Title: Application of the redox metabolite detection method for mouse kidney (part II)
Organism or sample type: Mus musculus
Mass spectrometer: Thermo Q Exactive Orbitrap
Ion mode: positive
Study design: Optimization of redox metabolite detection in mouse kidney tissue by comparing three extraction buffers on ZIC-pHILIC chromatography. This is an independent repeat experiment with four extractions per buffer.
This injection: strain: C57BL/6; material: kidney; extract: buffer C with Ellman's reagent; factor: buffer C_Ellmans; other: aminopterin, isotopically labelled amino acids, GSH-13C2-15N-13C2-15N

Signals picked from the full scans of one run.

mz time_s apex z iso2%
340.268 992 6.5e4 - -
257.967 1004 1.3e5 - -
162.929 1006 2.9e5 - -
440.943 1009 8.8e4 - -
113.107 1010 5.2e5 - -
274.994 1012 6.4e4 - -
258.110 1018 2.6e5 - -
104.107 1018 1.2e5 - -
311.945 1031 1.4e5 - -
351.937 1032 2.9e5 - -
352.921 1035 9.6e4 - -
452.881 1041 9.2e4 - -
250.994 1041 9.0e4 - -
275.208 1043 9.9e4 - -
375.937 1043 8.7e4 - -
378.901 1046 1.0e5 1 -
373.945 1046 6.4e4 - -
346.982 1047 1.6e5 - -
233.967 1056 3.4e5 - -
181.939 1062 1.2e5 1 -
251.978 1070 7.7e4 - -
119.086 1071 4.6e5 - -
256.983 1074 6.5e4 - -
197.017 1080 1.2e5 - -
297.960 1080 9.4e4 - -
198.001 1085 1.7e5 - -
155.990 1094 1.2e5 - -
300.923 1094 6.6e4 - -
234.181 1095 1.8e5 - -
274.944 1101 2.4e5 - -
273.960 1103 2.8e5 - -
174.001 1119 2.6e5 - -
195.983 1119 7.5e4 - -
418.893 1121 1.0e5 - -
165.087 1122 8.8e4 - -
438.841 1124 6.2e4 - -
374.903 1125 2.7e5 - -
340.916 1131 1.0e5 - -
196.967 1137 1.5e5 - -
296.926 1139 3.2e5 - -
422.864 1139 8.8e4 - -
136.950 1140 1.2e5 - -
186.944 1148 1.7e5 1 16
362.898 1148 1.7e5 - -
406.888 1148 6.7e4 - -
202.922 1149 3.7e5 - -
218.949 1149 2.1e5 - -
226.936 1149 1.7e5 - -
250.051 1149 9.2e4 - -
284.920 1149 8.5e4 - -
366.869 1149 7.8e4 - -
268.893 1151 2.5e5 - -
250.892 1151 8.8e4 - -
242.914 1151 6.7e4 - -
290.884 1151 6.4e4 - -
308.886 1152 2.1e5 - -
306.902 1152 7.3e4 - -
226.904 1152 6.7e4 - -
186.912 1152 6.5e4 - -
374.857 1154 1.8e5 - -
358.880 1154 9.8e4 - -
464.844 1154 7.4e4 - -
414.850 1155 1.4e5 - -
312.907 1155 1.2e5 - -
546.794 1155 1.1e5 - -
292.908 1155 1.1e5 - -
480.822 1155 8.9e4 - -
484.896 1157 2.2e5 - -
378.879 1157 1.3e5 - -
286.928 1157 1.2e5 - -
444.851 1157 9.2e4 - -
398.873 1157 8.5e4 - -
586.785 1157 7.7e4 - -
584.799 1158 9.2e4 - -
652.758 1158 7.6e4 - -
484.844 1164 8.8e4 - -
498.831 1164 7.7e4 - -
550.814 1164 6.9e4 - -
855.768 1166 1.1e5 - -
551.812 1166 1.0e5 - -
583.811 1166 9.8e4 - -
531.816 1166 8.5e4 - -
497.856 1166 6.8e4 - -
687.802 1167 1.2e5 - -
398.885 1167 9.9e4 - -
466.841 1167 9.8e4 - -
802.785 1169 1.4e5 - -
718.803 1169 1.3e5 - -
674.839 1169 1.3e5 - -
751.775 1169 9.5e4 - -
487.841 1169 9.4e4 - -
553.814 1169 8.6e4 1 -
528.856 1169 8.3e4 - -
908.748 1169 8.1e4 - -
689.774 1169 6.4e4 - -
128.948 1170 1.6e5 - -
128.947 1170 6.4e4 - -
707.812 1172 1.8e5 - -
738.812 1173 2.6e5 - -
601.848 1173 1.4e5 - -
206.943 1173 1.3e5 - -
937.777 1173 6.8e4 - -
769.812 1175 1.6e5 - -
539.847 1175 1.2e5 - -
342.886 1175 6.1e4 - -
358.892 1176 2.6e5 - -
886.767 1176 1.3e5 - -
813.776 1176 1.3e5 - -
771.785 1176 1.2e5 - -
762.767 1176 9.1e4 - -
793.766 1176 8.7e4 - -
711.756 1176 8.0e4 - -
888.741 1176 7.8e4 - -
626.789 1176 6.7e4 - -
552.811 1178 9.5e5 - -
486.839 1178 8.6e5 - -
636.794 1178 4.7e5 - -
698.793 1178 3.6e5 - -
592.803 1178 3.4e5 - -
128.949 1178 2.5e5 - -
764.739 1178 1.9e5 - -
665.821 1178 1.7e5 - -
791.794 1178 1.6e5 - -
634.820 1178 1.6e5 - -
844.776 1178 1.6e5 - -
316.188 1178 1.4e5 - -
314.902 1178 1.2e5 - -
645.812 1178 1.1e5 - -
815.748 1178 1.0e5 - -
897.759 1178 8.8e4 - -
166.975 1178 6.7e4 - -
477.846 1178 6.3e4 - -
424.864 1179 8.5e5 - -
402.882 1179 7.9e5 - -
658.775 1179 4.8e5 1 -
530.829 1179 4.5e5 - -
508.847 1179 4.4e5 1 -
592.829 1179 4.2e5 - -
654.830 1179 4.2e5 - -
140.971 1179 3.7e5 - -
464.883 1179 3.5e5 - -
720.776 1179 2.7e5 - -
234.077 1179 2.5e5 - -
822.794 1179 2.5e5 - -
548.865 1179 2.3e5 - -
780.803 1179 2.0e5 - -
612.838 1179 1.8e5 - -
581.838 1179 1.7e5 - -
833.786 1179 1.6e5 - -
698.766 1179 1.5e5 - -
603.820 1179 1.4e5 - -
875.776 1179 1.4e5 - -
866.761 1179 1.1e5 - -
212.033 1179 1.1e5 - -
435.855 1179 9.9e4 - -
709.784 1179 9.8e4 - -
877.748 1179 9.4e4 - -
939.749 1179 9.2e4 - -
824.767 1179 8.3e4 - -
610.866 1179 8.0e4 - -
910.723 1179 8.0e4 - -
256.059 1179 6.8e4 - -
208.938 1181 4.4e5 - -
676.811 1181 3.7e5 - -
804.758 1181 2.8e5 - -
782.776 1181 2.3e5 - -
541.820 1181 2.1e5 - -
212.936 1181 2.0e5 - -
826.740 1181 2.0e5 - -
130.958 1181 2.0e5 - -
760.794 1181 1.9e5 - -
643.839 1181 1.9e5 - -
180.964 1181 1.8e5 - -
906.777 1181 1.8e5 1 -
749.803 1181 1.7e5 - -
928.759 1181 1.7e5 - -
605.792 1181 1.4e5 - -
742.757 1181 1.4e5 - -
667.794 1181 1.4e5 - -
656.803 1181 1.2e5 - -
917.768 1181 1.2e5 - -
157.083 1181 1.1e5 - -
950.740 1181 8.9e4 - -
848.721 1181 8.5e4 - -
959.758 1181 8.4e4 - -
837.730 1181 7.7e4 - -
835.758 1181 7.3e4 - -
970.749 1181 6.3e4 - -
358.918 1182 2.2e5 - -
727.821 1182 1.6e5 - -
729.794 1182 1.2e5 - -
561.829 1182 1.1e5 - -
853.795 1182 1.1e5 - -
884.795 1182 8.7e4 - -
932.704 1182 7.4e4 - -
526.884 1184 4.1e5 - -
632.848 1184 2.6e5 - -
128.959 1184 2.1e5 - -
623.829 1184 1.9e5 - -
800.813 1184 1.5e5 - -
